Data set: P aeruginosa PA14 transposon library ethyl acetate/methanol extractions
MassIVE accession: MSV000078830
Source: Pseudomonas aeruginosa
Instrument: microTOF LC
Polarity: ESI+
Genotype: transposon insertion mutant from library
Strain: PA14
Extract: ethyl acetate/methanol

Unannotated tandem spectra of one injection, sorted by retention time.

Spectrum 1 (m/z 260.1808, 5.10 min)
mz           I(rel)
-------------------------
111.0833     6
133.0529     8
145.0683     10
147.0649     11
159.0709     9
161.0930     9
162.0591     8
175.0641     100
176.0678     12
186.0489     8
188.0746     53
200.1051     11
203.0916     8
240.2685     6

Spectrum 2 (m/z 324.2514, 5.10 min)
mz           I(rel)
-------------------------
116.0550     22
146.0603     20
155.0769     13
159.0706     79
160.0773     16
170.1000     16
171.8083     22
172.0778     100
173.0793     23
183.0735     33
184.0789     69
185.0899     14
186.0987     18
187.0882     16
196.0863     16
198.0939     80
199.1077     37
200.1091     20
205.0674     14
210.0905     22
211.0986     13
212.1093     13
214.1191     15
215.0154     16
216.1009     13
224.0335     20
224.2339     17
226.1181     13
235.1487     19
255.1537     16
284.1994     14
305.1042     14
310.3031     22

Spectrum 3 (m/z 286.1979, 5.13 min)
mz           I(rel)
-------------------------
107.0896     3
109.0641     5
118.0688     6
132.9355     3
142.0673     4
146.0660     27
147.0674     14
158.0599     4
161.0468     3
170.0837     4
172.0176     5
172.0792     7
174.0591     5
175.0662     89
176.0722     8
177.0784     3
184.0733     4
186.0577     100
187.0611     10
188.0752     44
189.0766     5
198.0910     4
200.0749     8
201.0760     4
202.0867     5
214.0915     2
215.0906     3
228.1165     2
230.0266     2
230.1136     3
233.2569     7
244.1674     3
284.2107     4
284.3289     3

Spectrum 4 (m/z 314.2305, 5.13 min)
mz           I(rel)
-------------------------
114.0181     6
129.0330     10
130.0632     7
144.0418     13
146.0601     28
147.0637     10
149.0258     10
158.0679     9
159.0715     100
161.0549     8
162.0535     13
170.0920     6
171.0993     7
172.0764     17
173.0809     7
174.0584     23
175.0650     83
176.0691     13
186.0924     15
187.0759     9
188.0735     46
189.0816     9
198.0910     7
200.0965     13
203.0607     9
209.0851     8
214.0930     15
217.1426     10
227.0967     7
228.1384     7
231.1299     10
244.1430     7
245.1084     24
256.1734     9
272.2087     7
312.2081     17

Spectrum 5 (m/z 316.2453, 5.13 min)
mz           I(rel)
-------------------------
86.0963      7
132.0844     3
143.0871     2
146.0665     13
146.1223     5
147.0715     7
159.0011     3
159.0724     51
160.0695     9
162.0551     8
163.0671     2
172.0787     15
173.0977     5
174.0568     10
175.0681     31
176.0695     7
177.0020     3
177.0614     2
184.0843     7
186.0951     6
188.0760     20
189.0816     7
191.0332     4
196.0777     3
199.1150     2
200.1119     3
201.0805     3
202.0873     6
216.1069     3
260.0578     3
272.1667     4
275.1188     3
290.7705     2
296.3509     2
298.2217     6
314.2153     100

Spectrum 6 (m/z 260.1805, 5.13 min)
mz           I(rel)
-------------------------
111.0500     13
130.0632     11
133.0531     11
146.0556     14
147.0679     16
161.1034     11
162.0546     12
175.0665     100
176.0673     20
186.0574     15
188.0723     30
202.0895     14
245.1145     11
258.1537     22

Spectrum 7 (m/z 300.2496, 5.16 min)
mz           I(rel)
-------------------------
104.0509     3
121.8874     3
132.0871     2
142.0747     3
146.0569     3
159.0712     100
160.0732     12
167.0629     2
170.0668     2
172.0786     67
173.0831     18
174.0884     6
175.0684     3
183.0650     4
184.0814     23
185.0841     15
186.0875     9
187.1009     5
198.0907     6
199.1147     3
200.1143     2
201.0802     4
214.1230     10
215.1301     3
228.1394     6
239.1437     3
242.1594     3
298.2177     68

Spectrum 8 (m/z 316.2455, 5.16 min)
mz           I(rel)
-------------------------
113.0671     5
116.0551     7
119.0959     7
130.0768     6
145.0607     6
146.0643     11
147.0666     8
159.0703     73
160.0737     8
162.0566     40
172.0769     32
174.0575     24
175.0629     49
176.0682     10
184.0761     5
186.0916     35
188.0750     46
189.0782     19
198.0907     6
200.1088     9
201.0802     16
203.0553     7
215.1089     6
216.0448     5
217.1047     7
228.1133     9
230.1132     7
245.1142     5
273.2083     7
296.1812     7
297.3608     5
298.2198     29
305.1377     5
313.1842     8
313.2744     5
314.2154     100

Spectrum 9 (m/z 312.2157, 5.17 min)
mz           I(rel)
-------------------------
79.0514      11
101.9229     10
118.0617     11
124.9889     11
145.0531     8
146.0608     62
147.0610     9
149.8593     11
153.1306     8
159.0629     8
160.1096     9
162.0558     10
170.1001     14
172.0815     7
174.0614     25
175.0663     100
176.0818     13
179.1025     10
182.0928     9
183.0736     7
186.0684     21
187.0621     19
188.0770     44
189.0495     9
199.0607     9
209.0940     10
210.1033     8
212.0722     8
221.1144     15
226.0895     12
227.1065     12
245.1098     46
263.1260     9
273.1766     8
296.3395     17
297.1410     8

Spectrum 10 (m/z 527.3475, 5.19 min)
mz           I(rel)
-------------------------
85.0309      5
100.9533     2
129.0542     3
158.9981     3
169.0522     14
172.1423     5
173.0215     3
183.0127     2
187.0605     9
204.1006     3
211.1330     55
212.1348     6
221.0379     2
231.1483     3
260.1743     6
283.1574     4
305.1368     5
313.0972     3
324.1513     3
357.1905     100
358.1914     17
359.1935     8
373.2405     3
380.1433     4
381.1008     6
381.2629     72
382.2664     20
383.2528     3
410.1661     3
411.2082     3
415.2289     4
417.0883     5
424.1602     3
433.2667     3
437.2154     2
458.1988     3

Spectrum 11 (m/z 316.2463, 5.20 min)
mz           I(rel)
-------------------------
86.0980      8
118.0753     7
144.0488     5
147.0670     11
148.1239     7
159.0690     85
160.0706     8
161.0461     6
162.0589     20
172.0790     33
173.0889     13
174.0561     17
175.0655     100
176.0761     7
176.8233     6
179.0508     6
186.0914     15
187.0643     8
188.0713     23
189.0787     6
199.1051     7
200.1104     7
202.0841     7
203.0605     10
212.1088     7
214.1279     7
229.1081     6
231.0514     6
245.0982     7
249.1212     7
260.0635     12
264.1291     7
298.2174     14
310.3023     7
313.2140     7
314.2123     92

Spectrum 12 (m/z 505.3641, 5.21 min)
mz           I(rel)
-------------------------
69.0794      1
73.0278      2
79.0568      2
83.0882      2
91.0583      2
93.0702      3
95.0905      2
96.0888      1
97.0672      3
107.0841     3
109.1036     3
111.1176     3
112.1267     1
115.0818     2
129.0542     1
135.1198     23
136.1248     1
153.1297     100
154.1340     12
171.1425     36
172.1450     3
173.1472     1
175.0985     1
189.1491     3
191.0226     1
213.1683     1
239.0937     2
251.1373     2
359.2019     1
382.1591     1
421.2249     1
433.1866     2
451.1908     1
503.3983     3

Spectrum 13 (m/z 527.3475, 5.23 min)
mz           I(rel)
-------------------------
137.1419     4
143.0028     6
153.0041     4
160.0851     4
169.0456     8
170.9903     5
182.0828     7
211.1324     60
212.1303     15
242.1391     6
245.0438     5
255.1941     5
263.1151     9
264.1086     5
279.0967     6
283.2113     4
300.1253     4
301.0093     6
305.1371     5
313.1461     4
329.1696     4
339.1240     5
355.1788     4
357.1915     84
358.1956     14
359.1960     8
381.2644     100
382.2605     13
383.2615     5
391.1833     5
418.2479     6
439.2439     5
461.2193     4
488.2838     4
507.1238     4
509.3222     4

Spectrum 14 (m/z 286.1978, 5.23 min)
mz           I(rel)
-------------------------
118.0754     5
130.0700     3
133.0527     3
146.0635     17
147.0697     11
161.0501     4
170.0582     3
174.0571     14
175.0659     55
176.0720     12
177.0862     3
179.1106     4
186.0578     100
187.0625     9
188.0729     17
189.0815     10
196.0860     4
200.0745     3
201.0828     4
202.0907     12
212.1089     4
240.1792     5
284.3296     21

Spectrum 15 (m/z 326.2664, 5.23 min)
mz           I(rel)
-------------------------
120.0505     4
121.0722     4
139.1120     5
144.0183     4
146.0265     7
156.0863     4
159.0688     26
160.0757     16
172.0782     80
173.0851     17
175.0649     4
176.8149     3
178.0800     3
183.0677     14
184.0757     32
185.0816     11
186.0967     7
193.0454     3
196.0827     6
198.0925     36
199.1018     15
200.1048     9
200.1680     4
210.0901     6
211.0891     4
212.1089     9
214.1298     4
226.1317     4
228.1385     4
238.1620     3
254.1667     4
256.1623     7
257.1834     3
270.1819     5
289.0006     3
324.2330     100

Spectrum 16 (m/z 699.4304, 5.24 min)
mz           I(rel)
-------------------------
97.0283      11
169.0456     10
171.1404     12
198.1531     12
211.1434     15
212.1832     12
286.1795     14
302.1383     9
315.1105     59
316.1167     32
316.2365     9
317.1098     8
333.1129     14
334.1230     15
357.1877     9
383.1923     9
387.2475     11
407.2765     100
408.2799     18
409.3086     22
410.3085     7
421.1975     7
426.3687     8
450.3742     7
487.2281     12
493.2965     10
503.2473     34
504.2489     15
519.2233     8
529.0876     9
531.2597     7
551.3824     11
553.3171     19
554.3430     9
555.3807     6
681.4037     8

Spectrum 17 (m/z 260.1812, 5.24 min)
mz           I(rel)
-------------------------
129.0688     13
147.0725     51
151.0238     14
161.0543     17
175.0640     100
176.0640     10
188.0707     21
198.1082     11
201.0707     23
210.8298     22
214.1281     13
258.1516     38

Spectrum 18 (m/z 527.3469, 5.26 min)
mz           I(rel)
-------------------------
89.0503      6
119.0538     6
168.9378     5
169.0483     22
187.0570     18
211.1320     69
212.1349     18
213.1311     4
226.0792     5
229.1371     7
246.0324     5
269.1142     4
269.2501     5
272.1655     6
283.0609     5
291.2259     4
301.1405     10
302.1492     6
313.1309     6
321.1517     7
331.1543     6
340.1927     4
352.1459     5
357.1891     73
358.1904     13
368.2579     4
373.8195     6
381.2630     100
382.2647     18
383.2190     6
399.2672     5
409.1696     9
423.2812     5
424.2652     5
433.2396     6
507.2956     4

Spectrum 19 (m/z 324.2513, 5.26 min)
mz           I(rel)
-------------------------
81.0699      2
116.8457     2
146.0600     2
156.0862     3
158.0613     6
159.0710     50
160.0762     16
169.0869     3
172.0779     100
173.0818     20
174.1011     2
182.1013     4
183.0673     9
184.0775     45
185.0868     30
186.0950     24
196.0832     5
198.0927     58
198.1754     3
199.0994     20
200.1077     6
210.0949     5
211.0981     6
212.1117     4
214.1234     6
224.1107     4
225.1149     6
226.1272     4
228.1416     2
238.1092     4
239.1204     5
242.9528     3
254.1564     7
257.0912     3
276.9603     2
322.1987     2

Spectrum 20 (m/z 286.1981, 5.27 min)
mz           I(rel)
-------------------------
129.0759     4
132.0412     5
142.0743     8
146.0626     12
147.0714     8
159.0670     5
162.0587     4
171.0986     5
174.0588     8
175.0657     47
176.0657     14
184.0748     12
185.0908     5
186.0571     100
187.0616     9
187.2313     5
188.0739     26
189.0766     9
198.0991     5
200.0686     10
201.0754     6
202.0849     33
210.1546     8
212.0802     5
214.0906     5
215.0973     4
216.1004     16
229.0888     5
240.1692     4
270.1817     4
274.0931     4
284.3277     35

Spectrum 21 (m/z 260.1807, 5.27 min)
mz           I(rel)
-------------------------
174.0542     8
175.0653     100
176.0711     17
186.0553     11
188.0672     28
200.1047     8
214.0813     8

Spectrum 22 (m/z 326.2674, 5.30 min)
mz           I(rel)
-------------------------
71.0856      3
95.0981      2
154.1415     3
158.0631     5
159.0705     52
160.0797     9
168.0812     4
170.0582     4
171.0654     2
172.0787     80
173.0844     18
174.0881     5
182.0141     2
183.0694     6
184.0771     24
185.0829     12
186.0937     10
190.0508     2
198.0930     20
199.0952     8
200.1065     9
210.0938     3
212.1133     2
214.1188     3
221.0098     2
221.9014     3
225.1194     5
238.1291     2
240.1374     3
243.1618     2
248.7595     3
256.1531     3
266.1532     2
280.7710     2
282.1933     2
324.2342     100

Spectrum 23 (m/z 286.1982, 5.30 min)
mz           I(rel)
-------------------------
116.0549     7
130.0700     12
146.0634     15
147.0710     8
149.0875     4
158.0674     5
159.0707     6
169.0374     4
172.0840     4
174.0585     5
175.0636     75
182.0743     5
183.0733     4
186.0571     100
187.0632     13
188.0776     12
189.0810     7
190.0990     4
192.0726     4
200.0652     9
201.0808     5
202.0934     4
203.0913     5
218.1198     6
231.1195     4
249.1416     4
284.3346     37

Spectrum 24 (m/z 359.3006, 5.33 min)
mz           I(rel)
-------------------------
69.0759      4
81.0701      9
83.0504      8
83.0911      6
93.0718      13
95.0837      8
97.0661      15
107.0933     15
108.0943     7
109.1019     8
111.0796     10
126.1387     7
135.1212     41
153.1318     100
154.1338     10
171.1452     6
202.1571     8
250.1087     5
296.2913     12
341.2171     6
356.3438     5

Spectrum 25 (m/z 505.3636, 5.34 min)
mz           I(rel)
-------------------------
69.0739      2
71.0481      2
83.0446      1
83.0897      2
85.0311      2
93.0727      4
97.0711      4
99.0732      1
101.0625     2
105.0479     1
106.8718     1
107.0909     3
108.0943     1
109.1043     4
111.0534     2
111.1185     9
112.1203     3
135.1186     33
136.1233     2
136.9556     1
153.1298     100
154.1347     14
155.1404     1
171.1399     47
172.1405     2
181.1555     3
189.1509     4
199.1686     2
239.0647     1
244.2566     2
304.6702     1
368.3322     1
381.1669     1
421.2081     1
433.2009     1
449.2395     1

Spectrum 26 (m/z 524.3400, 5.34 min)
mz           I(rel)
-------------------------
85.0252      6
101.0689     4
129.0618     6
135.1194     5
149.1344     4
153.1271     10
154.1338     5
169.0488     8
171.1385     16
173.0135     4
183.0994     4
187.0534     7
189.0111     5
203.0280     5
211.1330     45
212.1397     4
245.1141     10
263.0432     4
265.1251     4
268.1537     5
269.1516     5
270.2034     6
287.1188     5
301.0983     4
329.1241     4
337.1789     5
342.3247     6
357.1853     46
358.1937     4
381.2652     100
382.2517     9
391.1714     5
416.2368     4
433.2439     4
434.2496     7
509.3375     6

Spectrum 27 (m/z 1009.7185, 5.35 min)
mz           I(rel)
-------------------------
98.0734      3
111.1205     5
115.0821     3
129.0555     6
135.1192     8
147.0712     8
151.0789     4
153.0549     4
153.1303     73
154.1331     4
155.1325     3
171.1396     100
172.1405     8
174.8376     4
189.1531     33
190.1562     6
199.2136     4
203.0734     4
205.1222     3
211.0802     4
214.0818     3
218.1860     3
257.1021     4
275.1078     7
277.1519     5
293.1138     17
341.2669     9
342.2606     6
344.2733     5
359.2771     19
360.2732     2
509.2943     3
550.2764     3
574.0008     4

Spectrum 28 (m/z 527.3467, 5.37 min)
mz           I(rel)
-------------------------
79.0568      9
85.0308      11
157.0990     11
161.1349     8
187.0829     10
211.1324     100
218.2512     7
229.1465     10
233.1530     9
245.0334     11
258.1652     8
268.1633     8
301.1424     5
307.1552     9
327.3606     8
343.0433     14
357.1905     93
358.2015     7
381.2601     78
382.2703     19
399.3688     7
447.2543     10
493.2957     8

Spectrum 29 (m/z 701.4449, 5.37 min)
mz           I(rel)
-------------------------
161.0136     10
165.1647     10
169.0454     7
211.1322     12
212.1365     18
214.0625     15
245.0434     10
252.1685     8
295.1765     11
302.1933     11
315.1080     48
316.1040     14
316.1906     7
319.2354     11
333.1191     19
335.1211     15
351.1058     12
375.2564     13
380.1803     10
409.2930     100
410.2985     20
459.1267     7
503.2341     33
504.2778     12
531.2601     10
533.3323     8
547.2137     13
555.3459     38
556.3617     19
630.1450     8

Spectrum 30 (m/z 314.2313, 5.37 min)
mz           I(rel)
-------------------------
72.0939      7
85.0308      9
144.0869     9
146.0637     23
147.0630     12
170.0976     8
172.0814     9
174.0541     40
175.0645     100
175.1574     7
175.9597     7
176.0738     13
182.9609     8
184.0790     12
185.0792     12
186.0668     18
188.0756     39
189.0761     6
194.0338     9
199.0802     11
200.0685     9
201.0868     13
202.0930     23
203.0843     10
212.0757     12
213.0751     9
232.1376     12
240.1690     11
244.0965     13
260.0633     9
263.1457     13
269.2499     11
274.2090     7
296.3275     11
312.2341     32
